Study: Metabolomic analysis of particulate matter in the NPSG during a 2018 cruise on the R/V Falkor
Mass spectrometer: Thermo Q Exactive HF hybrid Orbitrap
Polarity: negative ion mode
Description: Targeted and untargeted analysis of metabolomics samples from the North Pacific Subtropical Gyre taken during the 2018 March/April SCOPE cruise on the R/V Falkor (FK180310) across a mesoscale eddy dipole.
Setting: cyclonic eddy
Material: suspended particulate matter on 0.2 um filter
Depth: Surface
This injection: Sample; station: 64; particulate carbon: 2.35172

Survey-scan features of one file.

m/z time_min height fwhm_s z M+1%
116.927 0.08 1.9e7 6 - -
61.987 0.08 1.7e7 3 - -
83.024 0.08 1.2e7 7 - -
107.035 0.08 3.5e6 5 - -
136.051 0.08 2.7e6 6 - -
60.008 0.08 2.6e6 4 - -
122.035 0.08 2.4e6 5 - -
85.998 0.08 2.1e6 5 - -
100.000 0.08 2.0e6 4 - -
131.035 0.08 2.0e6 6 - -
145.051 0.08 1.9e6 5 - -
98.024 0.08 1.8e6 5 - -
86.024 0.08 1.4e6 5 - -
746.745 0.08 1.3e6 6 - -
108.019 0.08 1.0e6 5 - -
159.067 0.08 1.0e6 4 - -
157.051 0.08 9.8e5 7 - -
171.067 0.08 9.3e5 7 - -
128.032 0.08 9.1e5 5 - -
147.067 0.08 8.1e5 4 - -
310.878 0.16 2.7e6 20 - -
350.870 0.16 2.6e6 14 - -
244.906 0.16 2.4e6 18 - -
204.913 0.16 2.1e6 17 - -
145.983 0.16 1.7e6 68 - -
96.959 0.16 1.7e6 44 - -
106.040 0.17 7.0e6 8 - -
91.029 0.17 1.4e6 6 - -
132.056 0.17 1.2e6 23 - -
60.983 0.20 8.9e5 19 - -
60.008 0.22 2.2e6 17 - -
60.967 0.23 7.7e5 8 - -
61.987 0.25 1.3e6 25 - -
60.983 0.42 1.1e6 9 - -
61.001 0.46 1.1e6 26 - -
80.011 0.59 2.7e6 96 - -
106.040 0.68 9.3e6 6 1 4
83.024 0.68 2.8e6 6 - -
107.035 0.68 2.0e6 8 - -
109.040 0.68 1.9e6 6 - -
132.056 0.68 1.5e6 6 - -
91.029 0.68 1.2e6 11 - -
145.051 0.68 9.7e5 6 - -
92.024 0.68 8.3e5 6 - -
82.040 0.68 7.9e5 6 - -
65.013 0.68 7.5e5 8 - -
60.983 0.74 1.1e6 17 - -
60.983 0.97 1.0e6 12 - -
60.967 1.01 8.9e5 5 - -
61.017 1.01 8.3e5 6 - -
61.001 1.01 7.1e5 5 - -
60.983 1.15 1.0e6 5 - -
106.040 1.19 6.8e6 5 1 6
107.035 1.19 1.7e6 5 - -
91.029 1.19 1.1e6 5 - -
61.001 1.19 9.5e5 9 - -
60.983 1.19 8.5e5 5 - -
60.983 1.25 9.7e5 7 - -
212.075 1.41 1.5e7 476 - -
283.264 1.44 1.1e6 394 - -
60.983 1.44 9.6e5 16 - -
61.001 1.50 8.3e5 6 - -
106.040 1.66 4.6e6 6 - -
83.024 1.66 2.0e6 9 - -
109.040 1.66 1.3e6 5 - -
107.035 1.66 1.2e6 6 - -
132.056 1.66 7.6e5 8 - -
157.123 1.68 1.3e6 6 1 9
60.983 1.73 1.0e6 16 - -
106.040 1.88 7.9e6 6 - -
107.035 1.88 2.1e6 4 - -
132.056 1.88 1.5e6 4 - -
91.029 1.88 1.1e6 6 - -
145.051 1.88 9.1e5 4 - -
171.067 1.88 7.4e5 4 - -
105.045 1.88 7.2e5 4 - -
213.078 1.98 1.7e6 471 - -
115.075 2.03 1.0e6 6 - -
277.129 2.03 1.0e6 12 - -
61.001 2.03 8.9e5 7 - -
106.040 2.14 5.6e6 6 - -
107.035 2.14 1.5e6 10 - -
91.029 2.14 8.9e5 10 - -
65.013 2.14 7.3e5 5 - -
60.983 2.23 1.0e6 13 - -
161.081 2.28 7.5e5 9 - -
91.021 2.32 1.2e6 23 - -
100.984 2.34 2.2e6 57 - -
106.040 2.35 6.1e6 5 1 6
83.024 2.35 2.0e6 5 - -
107.035 2.35 1.8e6 5 - -
109.040 2.35 1.3e6 6 - -
132.056 2.35 1.1e6 4 - -
91.029 2.35 9.2e5 5 - -
60.983 2.45 1.0e6 17 - -
122.966 2.54 2.8e6 14 - -
106.040 2.62 4.7e6 4 - -
83.024 2.62 1.6e6 9 - -
107.035 2.62 1.3e6 4 - -
109.040 2.62 1.3e6 4 - -
91.029 2.62 8.9e5 4 - -
61.995 2.63 8.4e6 492 - -
60.983 2.63 1.1e6 39 - -
60.967 2.65 8.4e5 6 - -
61.017 2.66 7.8e5 8 - -
129.060 2.69 1.6e6 20 - -
156.012 2.71 1.5e6 445 - -
122.966 2.76 2.5e6 7 - -
61.000 2.82 1.1e6 60 - -
60.967 2.83 7.8e5 6 - -
61.001 2.88 1.0e6 4 - -
122.966 2.94 2.6e6 46 - -
337.906 2.96 1.1e6 34 - -
114.935 3.02 7.9e5 25 - -
106.040 3.06 4.4e6 20 - -
83.024 3.06 1.3e6 13 - -
76.969 3.08 9.3e5 473 - -
196.910 3.09 1.0e6 14 - -
60.983 3.22 9.9e5 16 - -
132.056 3.22 8.6e5 34 - -
60.983 3.31 1.1e6 5 - -
115.025 3.32 1.3e6 11 - -
114.019 3.34 7.2e5 12 - -
100.984 3.45 1.8e6 16 - -
107.035 3.45 1.1e6 35 - -
60.967 3.48 8.7e5 22 - -
61.017 3.48 7.1e5 5 - -
60.983 3.54 1.1e6 8 - -
106.040 3.57 5.2e6 18 - -
60.967 3.60 7.4e5 14 - -
83.024 3.68 2.1e6 22 - -
100.984 3.68 1.7e6 14 - -
122.966 3.72 2.0e6 134 - -
136.040 3.77 1.6e6 7 - -
109.040 3.79 1.2e6 21 - -
61.001 3.80 1.2e6 56 - -
136.040 3.82 1.8e6 10 1 7
107.035 3.85 1.4e6 5 - -
100.984 3.86 1.7e6 30 - -
106.040 4.06 6.7e6 6 1 5
83.024 4.06 2.4e6 8 - -
109.040 4.06 1.5e6 5 - -
91.029 4.06 1.2e6 5 - -
65.013 4.06 7.8e5 6 - -
179.087 4.09 7.9e5 17 - -
60.983 4.12 1.1e6 14 - -
60.967 4.12 8.1e5 7 - -
61.017 4.12 7.4e5 9 - -
71.013 4.14 8.4e5 27 - -
199.170 4.34 7.8e5 419 - -
248.973 4.41 2.5e7 497 - -
100.984 4.41 1.5e6 10 - -
60.983 4.47 1.1e6 17 - -
106.040 4.54 5.5e6 21 - -
107.035 4.54 1.3e6 12 - -
132.056 4.54 8.4e5 21 - -
100.984 4.57 1.4e6 9 - -
100.984 4.63 1.4e6 4 - -
146.965 4.66 7.4e5 15 - -
61.001 4.67 8.4e5 19 - -
61.987 4.70 9.9e6 13 - -
60.983 4.70 9.5e5 7 - -
100.984 4.72 1.6e6 39 - -
255.233 4.75 1.1e6 435 - -
126.904 4.80 1.4e6 16 - -
60.983 4.89 1.1e6 7 - -
61.017 4.91 7.1e5 8 - -
60.967 4.92 9.0e5 5 - -
94.979 4.95 6.9e6 479 - -
61.001 5.06 1.1e6 61 - -
61.987 5.10 3.4e6 6 - -
89.023 5.10 1.0e6 40 - -
107.035 5.15 1.2e6 5 - -
109.040 5.15 1.1e6 5 - -
60.983 5.29 1.1e6 13 - -
100.984 5.33 1.3e6 12 - -
60.983 5.35 9.4e5 5 - -
107.035 5.42 1.2e6 9 - -
132.056 5.42 8.8e5 9 - -
91.029 5.42 7.8e5 10 - -
106.040 5.51 6.4e6 9 1 7
83.024 5.51 2.8e6 4 - -
107.035 5.51 1.6e6 6 - -
109.040 5.51 1.6e6 6 - -
132.056 5.51 9.6e5 9 - -
91.029 5.51 9.5e5 6 - -
100.984 5.59 1.3e6 10 - -
109.040 5.72 8.6e5 14 - -
60.983 5.74 9.1e5 17 - -
277.129 5.77 9.7e5 157 - -
60.983 5.94 1.1e6 18 - -
100.984 5.98 1.2e6 27 - -
122.966 6.06 1.3e6 28 - -
107.035 6.12 1.3e6 4 - -
132.056 6.12 9.8e5 5 - -
124.990 6.14 1.1e6 24 - -
60.983 6.35 1.1e6 5 - -
122.966 6.38 1.0e6 60 - -
100.984 6.43 1.1e6 29 - -
91.029 6.55 8.0e5 11 - -
132.056 6.57 8.8e5 18 - -
153.039 6.69 7.3e5 16 - -
106.040 6.70 5.9e6 7 1 6
150.041 6.70 2.2e6 16 1 6
83.024 6.70 2.2e6 8 - -
107.035 6.70 1.6e6 7 - -
109.040 6.70 1.4e6 8 - -
60.983 6.89 9.6e5 7 - -
173.045 6.96 7.2e5 156 - -
107.035 7.00 1.2e6 6 - -
61.001 7.00 8.6e5 5 - -
106.040 7.10 4.4e6 4 - -
107.035 7.10 1.5e6 3 - -
132.056 7.10 9.2e5 4 - -
78.918 7.13 1.6e6 4 - -
106.040 7.21 4.2e6 6 - -
91.029 7.21 7.9e5 5 - -
60.983 7.24 1.1e6 27 - -
100.984 7.26 1.2e6 45 - -
83.024 7.29 2.0e6 4 - -
60.967 7.32 1.1e6 6 - -
305.679 7.38 7.8e5 40 - -
62.996 7.40 6.2e6 493 - -
301.683 7.41 1.3e6 40 - -
260.741 7.46 8.8e5 20 - -
60.992 7.49 5.6e8 494 - -
80.916 7.49 7.1e7 38 - -
78.918 7.49 6.1e7 38 - -
142.916 7.49 5.8e6 40 - -
60.008 7.51 1.6e6 149 - -
303.681 7.51 1.5e6 40 - -
61.001 7.52 1.0e6 6 - -
262.739 7.55 2.6e6 20 - -
264.737 7.57 2.6e6 22 1 12
61.017 7.57 7.5e5 32 - -
140.918 7.60 5.5e6 39 - -
61.001 7.60 1.2e6 69 - -
61.996 7.60 8.0e5 490 - -
252.884 7.66 1.1e6 53 - -
91.029 7.68 1.1e6 10 - -
145.051 7.68 9.7e5 10 - -
131.035 7.68 9.3e5 7 - -
171.067 7.68 7.1e5 7 - -
106.040 7.69 7.3e6 11 - -
107.035 7.69 2.0e6 9 - -
132.056 7.69 1.2e6 24 - -
120.056 7.74 7.4e5 9 - -
109.040 7.78 1.4e6 11 - -
60.983 7.80 1.1e6 22 - -
254.882 7.83 1.1e6 54 - -
74.993 7.85 8.6e5 94 - -
83.024 8.00 1.6e6 9 - -
60.983 8.03 7.4e5 5 - -
218.789 8.05 1.3e6 17 1 12
197.807 8.09 2.1e6 6 - -
160.842 8.09 9.9e5 19 - -
162.840 8.09 7.1e5 8 - -
60.983 8.11 7.9e5 14 - -
182.824 8.14 4.6e6 57 - -
180.826 8.14 2.4e6 56 - -
136.876 8.14 1.1e6 10 - -
184.822 8.17 2.4e6 37 - -
176.836 8.17 1.0e6 23 - -
174.839 8.20 1.7e6 21 - -
172.841 8.21 1.1e6 23 1 13
132.867 8.23 8.9e5 33 - -
208.934 8.26 1.1e6 23 - -
138.874 8.28 1.8e6 29 - -
136.877 8.28 1.6e6 28 - -
205.071 8.28 1.2e6 88 - -
129.892 8.29 7.4e5 8 - -
129.892 8.38 1.0e6 15 - -
330.919 8.38 7.8e5 33 1 24
98.966 8.46 1.2e6 27 - -
107.035 8.57 7.4e5 17 - -
131.889 8.61 9.9e5 42 - -
129.892 8.68 1.0e6 13 - -
92.927 8.75 1.6e7 25 - -
195.811 8.75 1.4e7 5 - -
94.924 8.75 1.1e7 18 - -
96.921 8.75 1.9e6 6 - -
132.867 8.75 1.4e6 5 - -
134.864 8.75 9.3e5 49 - -
152.883 8.75 7.4e5 4 - -
61.987 8.85 1.3e6 5 - -
129.892 8.91 9.6e5 12 - -
87.971 9.29 1.1e6 21 - -
195.976 9.29 1.1e6 21 - -
142.972 9.31 1.4e6 20 - -
140.975 9.31 1.4e6 20 - -
193.979 9.31 8.3e5 21 - -
89.968 9.31 8.2e5 20 - -
70.945 9.36 3.9e6 24 - -
72.942 9.36 3.3e6 24 - -
160.841 9.39 2.7e6 4 - -
162.838 9.39 2.5e6 4 - -
197.808 9.39 1.4e6 6 - -
195.810 9.39 1.1e6 4 - -
144.869 9.39 8.5e5 38 - -
164.835 9.39 7.8e5 5 - -
199.805 9.39 7.2e5 5 - -
61.987 9.42 9.2e6 27 - -
146.866 9.50 8.3e5 35 - -
110.925 9.56 1.6e6 17 1 13
92.927 9.59 9.7e6 10 - -
94.924 9.59 6.5e6 10 - -
160.841 9.59 2.2e6 5 - -
162.838 9.59 1.9e6 5 - -
197.807 9.59 1.4e6 4 - -
195.810 9.59 9.6e5 5 - -
96.969 9.63 7.3e6 28 1 2
130.888 9.64 2.6e7 25 1 11
128.891 9.64 2.3e7 26 1 13
134.883 9.64 1.9e6 26 1 6
132.867 9.67 7.3e5 10 - -
155.910 9.69 1.0e6 9 - -
61.987 9.73 4.9e6 8 - -
74.993 9.78 1.9e6 34 - -
106.040 9.80 4.0e6 7 - -
107.035 9.80 1.4e6 15 - -
132.056 9.80 9.9e5 7 1 7
124.006 9.81 1.7e6 12 - -
61.001 9.87 7.7e5 13 - -
60.983 9.95 8.4e5 10 - -
61.001 9.98 9.8e5 14 - -
145.061 9.98 7.5e5 9 - -
267.072 10.00 5.5e6 17 1 10
353.150 10.06 2.3e6 14 - -
341.109 10.07 1.8e6 13 1 16
60.983 10.12 9.7e5 14 - -
109.040 10.15 1.0e6 4 - -
205.071 10.18 2.2e6 60 - -
60.983 10.31 9.0e5 17 - -
94.979 10.37 5.1e6 162 - -
60.983 10.51 9.3e5 11 - -
106.040 10.54 4.7e6 7 - -
109.040 10.54 1.4e6 8 - -
83.024 10.54 1.4e6 8 - -
107.035 10.54 1.4e6 9 - -
132.056 10.54 9.8e5 7 - -
96.969 10.56 1.2e6 13 - -
60.983 10.62 9.3e5 14 - -
145.050 10.67 7.2e5 6 - -
61.987 10.71 2.3e6 19 - -
60.983 10.78 9.6e5 7 - -
74.993 10.82 2.2e6 69 - -
61.987 10.84 1.8e6 129 - -
173.045 10.87 7.3e5 113 - -
146.045 10.88 1.6e6 15 1 7
161.045 10.90 1.1e6 86 1 7
248.973 10.95 2.5e7 206 - -
122.966 10.95 2.9e6 4 - -
100.984 10.95 2.5e6 4 - -
162.959 10.95 1.9e6 5 - -
228.932 10.95 1.2e6 6 - -
132.867 10.95 1.2e6 7 - -
80.011 10.95 1.0e6 4 - -
346.872 10.95 8.1e5 4 - -
353.149 10.98 2.2e6 12 - -
60.983 11.13 1.1e6 19 - -
61.001 11.16 9.8e5 7 - -
106.040 11.21 2.9e6 8 - -
83.024 11.21 1.1e6 5 - -
109.040 11.21 9.4e5 6 - -
62.996 11.27 6.1e6 230 - -
60.983 11.29 8.3e5 7 - -
60.008 11.30 1.2e6 182 - -
122.966 11.38 5.3e6 5 - -
188.939 11.38 3.9e6 6 - -
100.984 11.38 3.8e6 4 - -
228.932 11.38 2.5e6 5 - -
162.959 11.38 2.4e6 4 - -
80.011 11.38 1.3e6 4 - -
61.001 11.38 8.3e5 6 - -
140.965 11.38 7.3e5 5 - -
106.040 11.41 6.9e6 4 1 5
83.024 11.41 2.2e6 4 - -
109.040 11.41 2.0e6 4 - -
107.035 11.41 1.9e6 4 - -
91.029 11.41 1.1e6 4 - -
132.056 11.41 1.1e6 4 - -
65.013 11.41 9.2e5 4 - -
145.051 11.41 8.8e5 4 - -
68.013 11.41 7.6e5 9 - -
82.029 11.41 7.3e5 4 - -
109.040 11.49 1.2e6 4 - -
90.970 11.52 1.1e6 135 - -
74.993 11.55 2.1e6 21 - -
121.043 11.55 1.9e6 11 - -
61.000 11.55 1.1e6 71 - -
117.018 11.55 1.0e6 25 - -
60.983 11.67 9.9e5 7 - -
103.003 11.69 7.3e5 43 - -
147.029 11.74 1.7e6 84 - -
60.983 11.74 8.0e5 3 - -
61.001 11.77 1.0e6 10 - -
60.983 11.78 1.0e6 4 - -
74.993 11.97 2.1e6 36 - -
106.040 12.06 3.8e6 8 - -
83.024 12.06 1.1e6 4 - -
